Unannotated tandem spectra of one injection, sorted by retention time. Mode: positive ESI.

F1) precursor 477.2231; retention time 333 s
81.071 | 8
85.030 | 2
93.067 | 6
111.046 | 2
113.059 | 5
121.101 | 8
127.037 | 3
131.071 | 6
139.113 | 3
149.096 | 100
150.098 | 12
167.106 | 47
168.109 | 6
293.136 | 15
311.150 | 57
312.155 | 8
329.160 | 21
330.155 | 6

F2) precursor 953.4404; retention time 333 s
131.067 | 2
149.093 | 7
167.113 | 7
275.129 | 3
293.142 | 3
311.149 | 84
312.153 | 12
313.165 | 3
329.161 | 24
329.298 | 2
330.156 | 3
423.232 | 3
441.207 | 7
459.222 | 100
460.221 | 27
461.226 | 4
461.282 | 2
477.237 | 29
478.236 | 9
640.271 | 2

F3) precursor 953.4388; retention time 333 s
149.099 | 5
167.105 | 3
293.129 | 3
311.150 | 67
312.152 | 10
329.159 | 20
330.163 | 3
441.213 | 2
459.220 | 100
460.224 | 26
461.246 | 3
477.233 | 28
478.233 | 6

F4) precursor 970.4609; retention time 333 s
149.093 | 2
167.129 | 2
311.146 | 28
312.133 | 3
329.166 | 13
441.221 | 3
459.223 | 100
460.227 | 23
461.227 | 5
477.234 | 72
478.242 | 17
479.254 | 5
494.259 | 69
495.259 | 24
495.349 | 4
496.264 | 3

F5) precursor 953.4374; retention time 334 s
149.091 | 4
167.105 | 4
293.128 | 4
311.148 | 73
312.153 | 9
329.160 | 23
330.161 | 4
441.233 | 3
459.222 | 100
460.226 | 27
461.225 | 4
477.234 | 24
478.238 | 6

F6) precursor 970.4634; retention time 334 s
149.091 | 3
293.130 | 5
311.146 | 36
312.157 | 3
329.162 | 8
330.162 | 2
423.216 | 2
441.204 | 3
459.223 | 100
459.419 | 2
460.225 | 21
461.233 | 6
477.233 | 75
478.239 | 20
479.247 | 3
494.259 | 78
495.266 | 21
496.278 | 5
497.277 | 2
773.309 | 2

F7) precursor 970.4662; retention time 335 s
149.091 | 4
311.149 | 30
312.152 | 4
329.161 | 9
441.209 | 3
459.222 | 100
459.359 | 4
460.224 | 24
461.237 | 4
477.231 | 64
478.236 | 16
479.228 | 2
494.260 | 66
495.258 | 18
496.268 | 3

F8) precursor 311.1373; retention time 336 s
69.037 | 5
77.037 | 3
79.054 | 12
81.033 | 18
81.068 | 6
85.028 | 11
91.054 | 6
93.069 | 50
94.072 | 5
95.085 | 3
97.029 | 9
105.066 | 5
107.050 | 5
108.087 | 2
109.026 | 10
111.044 | 12
121.065 | 4
121.103 | 33
122.105 | 5
127.044 | 4
131.083 | 4
132.087 | 4
149.096 | 100
149.160 | 3
150.099 | 11
167.107 | 16
168.116 | 3
293.142 | 3

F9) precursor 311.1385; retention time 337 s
67.055 | 3
69.033 | 8
77.038 | 8
79.056 | 22
80.057 | 2
81.033 | 18
81.069 | 4
85.027 | 11
91.052 | 7
93.034 | 5
93.069 | 58
94.074 | 8
97.028 | 4
99.040 | 3
105.069 | 7
107.048 | 4
107.086 | 3
109.030 | 7
111.042 | 3
121.100 | 44
122.104 | 4
125.067 | 2
127.037 | 6
131.085 | 4
149.096 | 100
150.100 | 13
167.107 | 15
185.129 | 3

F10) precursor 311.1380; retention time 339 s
67.053 | 4
69.034 | 7
71.047 | 3
79.054 | 19
81.035 | 10
81.070 | 3
85.030 | 9
91.054 | 7
93.032 | 5
93.070 | 56
97.028 | 4
100.072 | 3
103.051 | 2
105.070 | 4
107.084 | 5
109.029 | 7
111.044 | 7
112.046 | 3
121.063 | 3
121.101 | 44
121.144 | 3
122.106 | 4
131.084 | 5
149.097 | 100
150.099 | 18
167.107 | 14
194.182 | 3
293.138 | 3

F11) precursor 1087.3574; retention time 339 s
107.138 | 5
303.054 | 36
304.057 | 10
465.103 | 29
466.097 | 10
466.205 | 8
610.663 | 5
611.161 | 100
612.166 | 25
612.277 | 7
612.407 | 5
613.149 | 8
815.020 | 6
841.777 | 6

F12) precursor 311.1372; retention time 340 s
69.034 | 9
78.037 | 2
79.054 | 9
81.033 | 14
81.069 | 4
85.028 | 14
91.054 | 3
93.032 | 3
93.070 | 47
94.073 | 3
95.047 | 2
97.029 | 6
105.067 | 7
107.048 | 3
107.088 | 3
109.027 | 9
111.048 | 5
121.103 | 27
122.105 | 3
125.064 | 2
127.042 | 3
131.088 | 3
149.097 | 100
150.098 | 10
167.106 | 15
168.109 | 5
194.154 | 4
293.142 | 3

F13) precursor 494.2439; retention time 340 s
81.071 | 7
111.043 | 3
121.101 | 7
127.041 | 3
131.072 | 4
145.055 | 2
149.096 | 100
150.101 | 11
167.107 | 65
168.108 | 7
275.122 | 3
293.139 | 13
294.148 | 4
311.149 | 91
312.152 | 13
313.158 | 2
329.159 | 34
330.166 | 4

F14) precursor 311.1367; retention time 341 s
67.054 | 3
69.032 | 8
71.048 | 2
77.036 | 2
79.054 | 18
80.065 | 2
81.033 | 12
83.050 | 3
85.030 | 12
91.052 | 5
93.031 | 3
93.070 | 56
94.075 | 5
97.029 | 3
100.076 | 3
105.072 | 4
106.071 | 2
107.048 | 6
109.025 | 5
111.043 | 6
119.084 | 2
121.102 | 32
125.062 | 4
131.087 | 5
149.096 | 100
150.103 | 6
167.107 | 16
293.134 | 3

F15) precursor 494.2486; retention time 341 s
81.070 | 7
113.059 | 3
121.102 | 5
127.037 | 3
131.071 | 7
139.117 | 2
145.050 | 4
149.096 | 98
150.099 | 10
167.107 | 61
168.110 | 8
275.130 | 3
293.139 | 14
294.141 | 3
311.148 | 100
312.156 | 15
313.149 | 3
329.161 | 36
330.159 | 9

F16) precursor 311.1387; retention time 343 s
67.053 | 4
69.034 | 15
73.030 | 3
77.040 | 5
79.053 | 24
80.056 | 3
81.036 | 15
85.026 | 16
91.055 | 8
93.070 | 55
94.075 | 6
97.028 | 6
98.029 | 3
99.044 | 6
105.072 | 7
107.052 | 6
107.086 | 7
109.027 | 7
111.043 | 7
121.101 | 48
122.104 | 6
125.056 | 5
127.037 | 4
131.085 | 7
149.096 | 100
150.104 | 11
167.106 | 18
168.111 | 3

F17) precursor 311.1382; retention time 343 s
69.035 | 12
77.036 | 6
79.055 | 17
80.059 | 2
81.034 | 13
81.068 | 4
85.029 | 15
91.053 | 4
93.070 | 51
94.075 | 4
97.028 | 4
99.053 | 3
105.070 | 5
109.032 | 6
111.042 | 8
119.081 | 4
121.101 | 45
122.106 | 6
125.054 | 4
127.043 | 4
131.099 | 3
149.096 | 100
150.098 | 11
151.100 | 3
167.107 | 18
168.107 | 2
185.127 | 3
293.134 | 4

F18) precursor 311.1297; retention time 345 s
65.037 | 2
67.054 | 3
69.033 | 6
77.037 | 3
79.054 | 11
81.032 | 10
85.027 | 10
91.060 | 3
93.070 | 42
99.044 | 2
105.071 | 6
107.051 | 3
107.087 | 2
109.028 | 6
111.041 | 6
121.103 | 24
122.105 | 2
125.061 | 2
127.045 | 2
131.084 | 5
149.096 | 100
149.185 | 2
150.100 | 10
163.042 | 2
167.107 | 17
168.112 | 2

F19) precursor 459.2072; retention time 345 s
93.070 | 4
111.043 | 2
121.102 | 5
149.096 | 100
150.099 | 10
167.107 | 18
293.138 | 11
311.149 | 23
312.151 | 4

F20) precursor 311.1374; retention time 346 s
67.053 | 3
69.033 | 11
77.040 | 3
79.054 | 26
81.034 | 15
85.028 | 12
91.057 | 3
93.033 | 3
93.070 | 43
94.072 | 3
97.027 | 5
99.045 | 2
105.068 | 6
107.046 | 3
107.081 | 3
109.028 | 9
111.048 | 4
121.063 | 2
121.102 | 44
122.106 | 4
125.065 | 7
127.037 | 4
131.083 | 5
149.096 | 100
150.100 | 16
151.081 | 2
167.106 | 16
293.133 | 3

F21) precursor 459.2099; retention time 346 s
93.070 | 3
111.044 | 3
121.101 | 4
127.038 | 2
131.071 | 2
149.096 | 100
150.100 | 9
167.106 | 23
293.138 | 11
294.141 | 2
311.149 | 25
312.152 | 4

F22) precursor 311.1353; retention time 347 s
69.033 | 9
71.048 | 2
77.039 | 4
79.053 | 24
81.032 | 8
81.067 | 3
85.028 | 9
91.055 | 4
93.032 | 4
93.070 | 58
94.074 | 3
95.083 | 2
97.028 | 3
105.071 | 3
109.029 | 6
111.044 | 10
121.101 | 47
122.104 | 6
127.039 | 3
131.086 | 2
149.095 | 100
150.101 | 11
167.108 | 14
168.113 | 2
293.134 | 4

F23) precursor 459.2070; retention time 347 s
93.069 | 3
111.044 | 2
113.060 | 2
121.102 | 4
127.037 | 2
131.071 | 2
149.096 | 100
150.099 | 9
167.107 | 19
293.140 | 11
311.148 | 25
312.149 | 5

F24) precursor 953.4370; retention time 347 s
149.089 | 4
167.106 | 3
293.133 | 3
311.149 | 74
312.152 | 12
329.161 | 17
330.164 | 3
441.208 | 5
459.221 | 100
460.224 | 24
461.233 | 4
477.231 | 20
478.237 | 5

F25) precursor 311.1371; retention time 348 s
69.033 | 4
77.038 | 2
79.054 | 19
81.033 | 11
81.071 | 2
85.028 | 9
91.056 | 3
93.036 | 5
93.070 | 45
94.071 | 4
97.028 | 4
99.045 | 3
105.068 | 3
107.087 | 5
109.028 | 6
111.042 | 3
121.101 | 32
122.104 | 3
125.060 | 3
131.088 | 4
149.096 | 100
150.098 | 10
167.105 | 14

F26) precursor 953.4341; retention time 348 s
149.092 | 5
167.105 | 3
293.135 | 4
311.148 | 76
312.155 | 11
329.157 | 20
330.161 | 4
441.210 | 5
459.222 | 100
460.226 | 25
461.229 | 5
477.232 | 26
478.232 | 6

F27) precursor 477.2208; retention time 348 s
81.069 | 9
93.071 | 2
113.061 | 3
121.102 | 5
127.040 | 3
131.070 | 3
139.112 | 3
145.050 | 3
149.096 | 100
150.099 | 12
163.042 | 3
167.107 | 40
168.110 | 4
293.136 | 12
294.140 | 2
311.149 | 51
312.152 | 9
329.160 | 19
330.164 | 3

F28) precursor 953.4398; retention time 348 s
149.088 | 3
167.107 | 3
275.128 | 2
293.136 | 3
311.148 | 72
312.153 | 13
313.153 | 2
329.159 | 17
330.161 | 4
441.209 | 5
459.223 | 100
460.226 | 24
461.229 | 4
477.232 | 23
478.235 | 6

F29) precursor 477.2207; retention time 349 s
79.053 | 2
81.071 | 7
111.043 | 3
113.060 | 3
121.100 | 8
127.042 | 3
131.072 | 4
145.052 | 2
149.096 | 100
150.100 | 10
163.041 | 2
167.106 | 47
168.109 | 6
293.138 | 13
311.149 | 45
312.152 | 8
329.159 | 18
330.169 | 3

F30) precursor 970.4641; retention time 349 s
149.088 | 2
311.147 | 30
312.153 | 5
329.158 | 9
441.221 | 3
459.223 | 100
460.231 | 23
461.235 | 5
477.233 | 64
478.238 | 15
479.241 | 5
494.260 | 72
495.258 | 16
496.248 | 4

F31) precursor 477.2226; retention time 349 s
81.070 | 9
97.029 | 2
111.044 | 3
113.060 | 4
121.100 | 7
127.038 | 4
131.073 | 3
145.050 | 3
149.096 | 100
150.099 | 11
163.039 | 2
167.108 | 39
168.111 | 4
275.132 | 2
293.139 | 14
294.142 | 3
311.149 | 47
312.152 | 7
329.160 | 20
330.163 | 4

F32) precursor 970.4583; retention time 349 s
149.087 | 3
293.134 | 3
311.150 | 30
312.156 | 6
329.162 | 9
441.216 | 4
459.223 | 100
460.225 | 24
461.230 | 5
477.233 | 60
478.237 | 22
478.344 | 3
494.258 | 73
495.257 | 17
496.265 | 7

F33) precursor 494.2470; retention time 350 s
81.070 | 10
121.099 | 8
131.073 | 4
145.049 | 3
149.096 | 100
150.103 | 8
167.106 | 60
168.109 | 4
275.127 | 2
293.140 | 15
311.148 | 93
312.150 | 17
313.150 | 3
329.160 | 33
330.161 | 6

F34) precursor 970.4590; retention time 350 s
311.146 | 27
312.148 | 8
329.162 | 9
330.163 | 2
423.187 | 3
441.201 | 3
459.220 | 100
459.368 | 3
459.453 | 3
460.227 | 16
461.232 | 5
477.231 | 77
478.242 | 13
479.248 | 2
494.257 | 52
494.422 | 3
495.265 | 17
496.252 | 4

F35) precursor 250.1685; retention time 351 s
105.071 | 15
148.081 | 25
163.103 | 58
176.105 | 15
206.156 | 100

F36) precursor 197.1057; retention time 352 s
67.053 | 8
69.071 | 8
79.054 | 13
81.069 | 15
91.055 | 43
92.061 | 7
93.068 | 24
105.070 | 80
106.073 | 10
107.085 | 63
108.088 | 8
109.064 | 15
112.051 | 8
119.087 | 13
119.117 | 8
121.102 | 7
123.045 | 7
123.115 | 7
133.103 | 100
134.106 | 10
135.078 | 11
135.116 | 25
137.094 | 10
143.081 | 8
146.069 | 10
151.109 | 9
161.096 | 22
179.107 | 29

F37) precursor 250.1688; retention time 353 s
91.054 | 17
148.075 | 42
149.081 | 21
162.087 | 16
163.099 | 61
206.152 | 100
207.156 | 21

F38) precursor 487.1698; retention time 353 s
89.041 | 3
145.023 | 2
177.056 | 100
178.059 | 13
195.073 | 3
321.097 | 6
339.110 | 13

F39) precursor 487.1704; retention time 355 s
145.028 | 4
177.054 | 100
178.056 | 13
195.066 | 3
321.095 | 6
339.108 | 12

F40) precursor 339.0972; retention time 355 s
81.032 | 11
145.030 | 23
146.040 | 11
177.055 | 100
177.115 | 5
178.056 | 5

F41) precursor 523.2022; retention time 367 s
121.101 | 13
149.095 | 100
167.101 | 17
168.213 | 6
177.054 | 19
195.070 | 10
239.119 | 5
293.137 | 31
311.155 | 22
312.157 | 8
323.140 | 5
331.164 | 6
345.167 | 5

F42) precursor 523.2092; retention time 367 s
85.037 | 6
127.038 | 4
145.054 | 4
147.081 | 11
149.097 | 100
150.099 | 7
167.104 | 19
177.054 | 8
195.062 | 4
207.082 | 5
237.191 | 4
293.135 | 16
293.183 | 4
303.835 | 4
311.147 | 20
312.150 | 6
363.082 | 4

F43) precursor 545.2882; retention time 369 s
152.970 | 6
180.173 | 100
181.177 | 16
226.169 | 6
297.178 | 5
311.154 | 5

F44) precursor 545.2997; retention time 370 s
84.086 | 7
116.060 | 7
148.070 | 6
180.172 | 100
181.181 | 12
188.090 | 5
545.297 | 23

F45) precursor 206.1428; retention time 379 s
91.065 | 14
148.076 | 75
149.081 | 55
150.093 | 18
162.095 | 100
162.146 | 12
163.100 | 76
164.105 | 17
190.125 | 10

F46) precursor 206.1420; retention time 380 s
95.082 | 3
147.076 | 3
148.074 | 44
149.084 | 20
149.162 | 3
150.089 | 8
162.089 | 100
163.097 | 59
163.173 | 3
164.105 | 17
165.104 | 2
176.103 | 4
190.123 | 6

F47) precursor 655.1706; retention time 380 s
71.046 | 6
83.049 | 4
85.028 | 12
129.054 | 9
347.075 | 100
348.077 | 16
349.079 | 5
428.172 | 4
509.135 | 5
556.671 | 6
572.757 | 6

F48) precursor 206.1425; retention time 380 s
148.075 | 53
149.085 | 19
150.089 | 6
160.074 | 2
162.091 | 100
163.099 | 84
164.103 | 14
175.114 | 2
176.104 | 2
190.120 | 5

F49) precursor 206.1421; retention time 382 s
147.089 | 3
148.076 | 56
149.083 | 30
150.093 | 5
162.092 | 100
163.098 | 100
164.104 | 19
165.105 | 2
176.106 | 3
190.119 | 6
191.130 | 3

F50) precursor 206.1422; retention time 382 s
148.075 | 61
149.083 | 21
150.092 | 4
162.091 | 100
163.098 | 87
164.103 | 15
176.113 | 3
190.119 | 3

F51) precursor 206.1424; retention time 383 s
148.076 | 59
149.083 | 22
150.087 | 6
162.091 | 100
163.099 | 94
164.106 | 13
176.111 | 3
190.122 | 3

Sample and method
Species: Eremophila obovata
Acquired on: micrOTOF-Q II
Preparation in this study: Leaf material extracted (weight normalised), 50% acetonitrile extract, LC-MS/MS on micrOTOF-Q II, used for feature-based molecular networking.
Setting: eremean
Phylogenetic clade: h10
Material: leaf extract
Dataset: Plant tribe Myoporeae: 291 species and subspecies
